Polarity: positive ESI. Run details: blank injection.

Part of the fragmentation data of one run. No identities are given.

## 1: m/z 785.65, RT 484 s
184.07		999,
785.65		123,
185.08		47,
125.00		28,
186.08		12,
86.10		10,
782.62		10

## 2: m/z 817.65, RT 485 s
184.07		999,
814.69		182,
813.68		165,
185.08		85,
815.69		77,
125.00		41,
186.08		13,
86.10		13,
817.67		10

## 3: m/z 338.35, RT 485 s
338.34		999,
338.11		377,
131.93		238,
323.23		221,
335.00		215,
125.13		186,
171.96		186,
275.89		157,
293.20		151,
83.09		145,
266.98		145,
210.89		139,
270.85		134,
165.08		128,
139.15		122,
261.11		116,
309.90		116,
313.81		116,
217.81		110,
334.90		110,
237.22		93,
258.86		93

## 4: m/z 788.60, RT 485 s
184.07		999,
788.62		338,
785.66		90,
786.66		51,
125.00		33,
185.08		30,
86.10		22

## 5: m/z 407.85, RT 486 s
184.07		999,
264.27		509,
265.27		159,
185.08		86,
97.10		82,
262.25		74,
398.84		73,
398.34		71,
95.09		65,
233.17		44,
360.34		36,
186.08		35,
307.23		33,
335.27		33,
93.07		31,
99.12		31,
225.17		31,
150.06		30,
239.89		29,
405.19		29,
351.18		28,
223.17		27

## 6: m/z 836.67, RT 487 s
184.07		999,
776.59		541,
652.60		513,
836.68		402,
653.61		393,
86.10		244,
833.65		244,
651.58		176,
777.60		173,
516.84		136,
256.00		118,
727.32		114,
593.57		108,
778.60		105,
612.58		99,
756.93		96,
630.64		93,
653.21		93,
516.95		90,
540.27		90,
774.58		90,
282.03		87

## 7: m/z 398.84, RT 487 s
115.96		999,
184.07		584,
264.27		358,
357.00		317,
377.00		301,
133.97		296,
367.00		242,
367.50		227,
346.99		206,
116.96		160,
113.96		155,
368.00		136,
357.50		126,
377.51		124,
265.27		108,
335.99		103,
368.51		100,
177.97		98,
194.97		88,
247.93		85,
227.94		80,
377.78		77

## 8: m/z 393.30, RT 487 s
393.30		999,
184.07		470,
393.18		133,
391.13		90,
333.30		72,
384.34		61,
139.15		59,
391.20		55,
264.27		51,
83.08		49,
265.28		49,
364.86		47,
391.28		47,
273.15		45,
377.27		45,
385.34		45,
194.09		43,
327.81		43,
353.28		43,
393.13		43,
393.50		43,
193.08		41

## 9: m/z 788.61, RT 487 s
184.07		999,
788.62		224,
785.65		64,
185.08		49,
786.66		41,
125.00		35,
86.10		20,
186.07		10

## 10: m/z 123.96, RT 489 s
124.09		999,
113.96		131,
123.96		49,
90.95		44,
99.95		38,
107.06		37,
117.96		36,
116.97		33,
82.94		30,
89.94		30,
114.97		26,
108.05		21,
108.95		20

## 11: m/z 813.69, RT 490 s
184.07		999,
813.68		475,
811.67		64,
185.08		52,
125.00		34,
86.10		25,
186.08		10

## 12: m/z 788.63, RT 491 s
184.07		999,
788.61		207,
185.07		70,
785.65		60,
125.00		21,
786.63		21,
86.10		11
